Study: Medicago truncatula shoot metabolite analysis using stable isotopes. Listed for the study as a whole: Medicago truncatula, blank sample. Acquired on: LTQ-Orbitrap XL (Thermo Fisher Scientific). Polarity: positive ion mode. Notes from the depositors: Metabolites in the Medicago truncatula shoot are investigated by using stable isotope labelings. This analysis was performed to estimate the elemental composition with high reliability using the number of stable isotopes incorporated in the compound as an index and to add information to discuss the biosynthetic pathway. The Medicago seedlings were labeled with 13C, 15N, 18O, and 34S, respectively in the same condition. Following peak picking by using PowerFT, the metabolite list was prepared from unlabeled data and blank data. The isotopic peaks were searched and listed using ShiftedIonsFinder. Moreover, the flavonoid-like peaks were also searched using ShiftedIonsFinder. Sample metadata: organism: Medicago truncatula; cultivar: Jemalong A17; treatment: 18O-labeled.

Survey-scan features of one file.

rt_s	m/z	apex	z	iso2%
896	306.119	1.0e5	-	-
900	234.147	1.9e5	-	-
902	233.150	4.6e5	1	-
902	402.211	1.6e5	-	-
903	208.109	5.7e5	1	11
903	133.061	5.6e5	-	-
903	509.188	4.4e5	1	7
903	202.096	3.7e5	1	-
903	195.123	2.3e5	-	-
903	219.134	2.2e5	-	-
903	240.181	2.1e5	1	-
903	392.101	1.7e5	-	-
903	226.082	1.4e5	-	-
903	217.105	1.4e5	-	-
903	228.087	1.4e5	-	-
905	102.034	3.4e5	-	-
907	237.087	1.5e5	-	-
909	384.115	5.7e5	1	8
909	344.138	3.6e5	1	10
909	349.093	3.4e5	1	8
909	320.094	1.1e5	-	-
911	320.109	6.9e5	1	5
911	128.059	1.4e5	-	-
911	246.145	1.1e5	-	-
913	383.145	2.7e5	1	-
913	365.146	2.2e5	1	-
915	357.155	2.2e5	1	-
915	381.141	1.6e5	1	-
919	227.103	3.8e5	1	4
919	312.166	1.8e5	-	-
919	162.078	1.6e5	-	-
919	260.161	1.3e5	-	-
920	321.141	4.6e5	1	5
920	339.154	2.9e5	1	-
920	344.109	2.9e5	1	-
920	160.074	2.6e5	-	-
920	346.113	2.4e5	1	6
920	341.158	2.3e5	1	7
920	265.176	1.9e5	-	-
920	316.185	1.9e5	1	-
920	344.217	1.5e5	-	-
920	201.054	1.3e5	2	-
920	337.149	1.3e5	1	-
920	158.070	1.1e5	-	-
920	220.122	1.1e5	-	-
920	299.159	1.1e5	-	-
920	202.056	1.1e5	-	-
922	309.097	6.9e5	1	8
922	150.049	2.5e5	2	-
922	301.056	2.5e5	1	11
922	159.055	2.2e5	-	-
922	336.093	1.7e5	1	25
922	462.157	1.4e5	1	44
924	307.093	2.2e5	1	-
924	432.187	1.5e5	-	-
924	341.048	1.2e5	1	25
925	221.092	5.7e5	1	-
925	285.108	1.2e5	-	-
927	356.155	1.3e5	-	-
927	321.118	1.0e5	1	-
929	449.129	7.1e5	1	12
929	331.103	1.5e5	1	-
929	240.050	1.2e5	-	-
930	471.111	2.0e5	1	15
930	298.150	1.9e5	-	-
930	138.055	1.3e5	-	-
930	303.105	1.1e5	-	-
932	233.150	2.7e5	1	19
934	189.124	1.4e5	-	-
936	220.082	6.4e5	1	-
936	320.094	1.4e5	-	-
936	242.064	1.3e5	-	-
936	326.145	1.1e5	-	-
938	158.557	4.3e5	2	-
938	746.236	1.9e5	1	22
940	374.170	6.6e5	2	-
940	179.070	5.8e5	2	-
940	133.061	5.5e5	-	-
940	163.060	4.9e5	1	6
940	167.562	4.0e5	2	-
940	254.160	3.9e5	1	8
940	321.086	3.6e5	1	7
940	318.155	3.0e5	1	9
940	237.133	2.9e5	1	-
940	495.242	2.9e5	-	-
940	289.126	2.8e5	-	-
940	219.123	2.6e5	-	-
940	557.212	2.4e5	1	-
940	139.531	2.3e5	-	-
940	130.526	1.8e5	-	-
940	267.144	1.7e5	-	-
940	375.172	1.6e5	-	-
940	526.171	1.3e5	-	-
940	574.202	1.3e5	-	-
940	338.076	1.1e5	-	-
940	219.018	1.1e5	-	-
944	195.088	4.3e5	-	-
944	356.155	3.2e5	1	22
944	321.118	1.9e5	-	-
944	361.111	1.6e5	1	21
